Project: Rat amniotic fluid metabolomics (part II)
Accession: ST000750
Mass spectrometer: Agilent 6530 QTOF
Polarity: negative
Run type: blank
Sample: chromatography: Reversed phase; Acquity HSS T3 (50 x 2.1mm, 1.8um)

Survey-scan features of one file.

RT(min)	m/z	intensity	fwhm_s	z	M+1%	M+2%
22.06	650.277	1.1e4	4	1	45	16
22.06	636.262	8.5e3	4	1	45	16
22.06	694.289	7.4e3	3	1	37	-
22.06	622.290	4.3e3	2	1	48	44
22.06	373.117	3.3e3	3	-	-	-
22.06	744.518	2.8e3	2	1	42	-
22.06	762.274	2.8e3	3	-	-	-
22.06	816.553	2.0e3	4	1	64	-
22.06	213.184	1.7e3	4	-	-	-
22.06	497.342	1.6e3	13	1	44	-
22.06	375.115	1.5e3	3	-	-	-
22.07	504.310	8.1e3	4	-	-	-
22.07	585.345	2.3e3	6	1	41	-
22.07	321.243	2.3e3	4	-	-	-
22.07	426.172	1.6e3	4	-	-	-
22.09	818.590	3.7e3	5	1	48	-
22.10	341.214	7.8e3	4	-	-	-
22.10	528.312	2.3e3	7	-	-	-
22.10	581.308	2.1e3	7	-	-	-
22.10	479.332	6.3e3	6	-	-	-
22.10	544.268	6.3e3	4	1	30	-
22.10	576.204	2.3e3	4	-	-	-
22.10	602.302	2.2e3	5	-	-	-
22.10	953.564	1.8e3	3	1	56	-
22.11	977.566	2.2e3	3	1	66	-
22.11	600.204	1.6e3	5	-	-	-
22.12	568.267	5.5e3	2	1	35	10
22.12	592.267	2.3e3	4	-	-	-
22.12	134.868	2.0e3	4	-	-	-
22.12	382.183	1.5e3	7	-	-	-
22.13	439.342	7.7e3	8	1	34	-
22.13	273.187	2.3e3	3	-	-	-
22.14	626.277	1.0e4	4	1	39	17
22.14	480.317	6.0e3	3	-	-	-
22.14	688.266	1.6e3	4	-	-	-
22.15	670.288	6.6e3	4	-	-	-
22.15	614.341	5.6e3	6	1	36	-
22.15	947.611	2.8e3	3	1	47	-
22.15	557.313	1.9e3	5	-	-	-
22.15	794.590	6.8e3	4	1	49	16
22.15	598.290	3.7e3	8	-	-	-
22.16	339.253	1.0e4	7	1	25	-
22.16	213.185	4.2e3	3	-	-	-
22.16	132.868	2.4e3	211	-	-	-
22.16	600.288	1.8e3	7	-	-	-
22.16	551.387	1.6e3	7	-	-	-
22.17	367.246	1.0e4	6	1	24	-
22.17	437.327	9.6e3	6	1	28	-
22.17	375.253	4.5e3	4	1	21	-
22.17	347.258	3.9e3	6	1	29	-
22.17	529.341	1.7e3	10	-	-	-
22.17	336.240	1.5e3	4	-	-	-
22.17	357.216	1.5e3	6	-	-	-
22.18	580.314	7.3e3	3	-	-	-
22.18	257.212	3.9e3	4	-	-	-
22.19	185.118	4.0e3	4	-	-	-
22.19	128.950	3.0e3	5	-	-	-
22.19	658.334	2.9e3	3	1	45	-
22.19	459.314	2.7e3	4	1	32	-
22.19	582.307	2.4e3	4	-	-	-
22.19	309.174	2.3e3	6	-	-	-
22.19	115.920	2.0e3	6	-	-	-
22.19	521.348	1.7e3	12	-	-	-
22.20	502.295	5.1e3	4	-	-	-
22.20	407.274	3.5e3	3	-	-	-
22.20	119.908	3.3e3	5	-	-	-
22.20	327.254	3.2e3	5	1	22	-
22.20	163.897	3.1e3	6	-	-	-
22.20	160.842	2.1e3	4	-	-	-
22.20	164.926	2.0e3	4	-	-	-
22.20	162.839	1.9e3	4	-	-	-
22.20	248.962	1.8e3	5	-	-	-
22.20	457.334	1.7e3	4	-	-	-
22.20	381.260	8.1e3	4	-	-	-
22.20	479.338	7.0e3	6	-	-	-
22.20	134.893	5.4e3	5	-	-	-
22.20	369.243	4.8e3	5	1	26	-
22.20	455.336	3.2e3	4	-	-	-
22.20	242.944	3.0e3	5	-	-	-
22.20	361.211	2.9e3	4	-	-	-
22.20	321.243	2.9e3	5	-	-	-
22.20	132.938	2.9e3	5	-	-	-
22.20	136.893	2.5e3	6	-	-	-
22.20	508.373	2.3e3	4	-	-	-
22.20	433.296	2.2e3	9	-	-	-
22.20	110.976	1.9e3	7	-	-	-
22.20	497.344	1.9e3	3	-	-	-
22.21	461.327	9.2e3	6	1	33	-
22.21	435.314	7.8e3	4	-	-	-
22.21	351.253	7.6e3	6	1	22	-
22.21	503.324	3.0e3	5	-	-	-
22.21	485.330	2.1e3	3	1	42	-
22.21	594.338	2.0e3	2	-	-	-
22.21	469.327	1.6e3	7	-	-	-
22.22	676.303	4.5e3	7	-	-	-
22.22	738.276	3.5e3	2	1	31	-
22.22	671.291	2.7e3	3	-	-	-
22.22	958.672	2.6e3	2	1	49	-
22.22	858.584	2.1e3	2	1	47	-
22.22	604.319	2.0e3	2	-	-	-
22.22	744.293	2.0e3	3	-	-	-
22.22	380.268	1.9e3	9	-	-	-
22.22	974.665	1.8e3	3	1	76	-
22.22	259.192	1.8e3	2	-	-	-
22.22	956.657	1.7e3	3	1	65	-
22.22	179.056	1.7e3	8	-	-	-
22.22	806.264	1.6e3	6	-	-	-
22.22	660.260	1.5e3	2	-	-	-
22.23	860.602	5.5e3	3	1	54	23
22.23	613.267	3.7e3	12	-	-	-
22.25	533.303	5.5e3	4	1	21	-
22.25	655.349	1.5e3	4	1	39	-
22.25	542.541	2.5e3	4	-	-	-
22.26	271.227	9.0e3	4	1	20	-
22.26	299.206	5.6e3	3	-	-	-
22.26	400.213	4.2e3	4	-	-	-
22.27	480.312	1.1e4	6	-	-	-
22.27	947.612	9.7e3	4	1	54	19
22.27	299.253	3.9e3	5	-	-	-
22.27	770.531	1.6e3	4	-	-	-
22.27	794.545	1.5e3	4	-	-	-
22.28	505.353	6.7e3	8	-	-	-
22.28	404.131	1.6e3	3	-	-	-
22.29	520.267	2.4e3	4	-	-	-
22.29	628.281	1.7e3	7	-	-	-
22.30	295.227	5.0e3	4	1	21	-
22.30	973.631	3.0e3	4	-	-	-
22.30	688.263	1.8e3	5	1	36	-
22.30	580.318	9.8e3	4	1	31	41
22.30	371.280	8.0e3	3	1	27	-
22.30	670.289	6.0e3	5	1	43	-
22.30	342.265	5.7e3	3	-	-	-
22.30	380.129	3.6e3	2	-	-	-
22.30	997.627	3.4e3	3	1	68	-
22.30	597.490	2.4e3	3	1	41	-
22.30	399.135	1.9e3	3	-	-	-
22.30	583.475	1.8e3	4	-	-	-
22.30	405.269	1.5e3	11	-	-	-
22.30	746.533	1.5e3	2	1	59	-
22.31	676.302	5.6e3	4	1	45	-
22.31	252.204	5.2e3	4	-	-	-
22.31	658.335	4.3e3	3	1	38	-
22.31	976.681	2.8e3	4	1	70	-
22.31	600.287	1.7e3	4	-	-	-
22.31	662.275	1.7e3	4	1	52	-
22.31	504.315	1.7e3	3	-	-	-
22.31	720.306	1.7e3	3	-	-	-
22.31	373.267	1.6e3	3	-	-	-
22.31	493.348	1.6e3	4	-	-	-
22.32	407.281	6.5e3	4	1	38	-
22.32	670.388	4.4e3	3	1	46	-
22.32	551.390	4.3e3	6	-	-	-
22.32	598.290	3.4e3	4	-	-	-
22.32	738.277	3.2e3	4	1	36	-
22.32	806.502	2.4e3	5	1	53	27
22.32	609.464	1.9e3	6	-	-	-
22.32	806.264	1.7e3	3	-	-	-
22.32	884.602	1.7e3	6	-	-	-
22.32	512.267	1.6e3	4	-	-	-
22.33	319.263	6.5e3	3	-	-	-
22.33	363.251	4.8e3	4	-	-	-
22.33	564.330	4.7e3	5	1	45	-
22.33	549.376	2.7e3	11	-	-	-
22.33	145.926	2.4e3	9	-	-	-
22.33	387.255	2.2e3	5	-	-	-
22.33	163.897	2.1e3	5	-	-	-
22.33	858.586	2.0e3	4	1	50	-
22.33	102.935	1.7e3	7	-	-	-
22.33	544.322	1.5e3	5	-	-	-
22.34	381.260	9.9e3	4	1	37	45
22.34	174.955	7.3e3	5	-	-	-
22.34	241.216	5.3e3	5	1	16	-
22.34	369.243	5.0e3	3	1	25	-
22.34	299.258	4.6e3	3	1	24	-
22.34	134.890	3.5e3	5	-	-	-
22.34	297.154	3.0e3	7	-	-	-
22.34	960.687	2.8e3	5	1	55	31
22.34	242.943	2.3e3	4	-	-	-
22.34	958.671	2.3e3	5	1	61	-
22.34	387.260	2.2e3	5	-	-	-
22.34	136.894	2.0e3	4	-	-	-
22.34	119.908	1.9e3	5	-	-	-
22.34	309.178	1.6e3	5	-	-	-
22.35	389.269	1.1e4	9	1	29	-
22.35	457.354	1.0e4	3	1	26	-
22.35	466.361	9.9e3	5	1	40	-
22.35	321.245	5.1e3	4	-	-	-
22.35	239.201	4.2e3	4	-	-	-
22.35	241.218	4.1e3	4	1	20	-
22.35	550.356	3.9e3	2	-	-	-
22.35	536.401	3.1e3	5	-	-	-
22.35	313.272	3.0e3	6	1	24	-
22.35	584.357	3.0e3	2	-	-	-
22.35	98.939	2.6e3	6	-	-	-
22.35	523.363	2.2e3	7	-	-	-
22.35	492.370	2.2e3	4	-	-	-
22.35	986.704	4.0e3	8	-	-	-
22.35	411.307	3.8e3	3	-	-	-
22.35	431.313	2.9e3	3	1	31	-
22.35	159.946	2.0e3	9	-	-	-
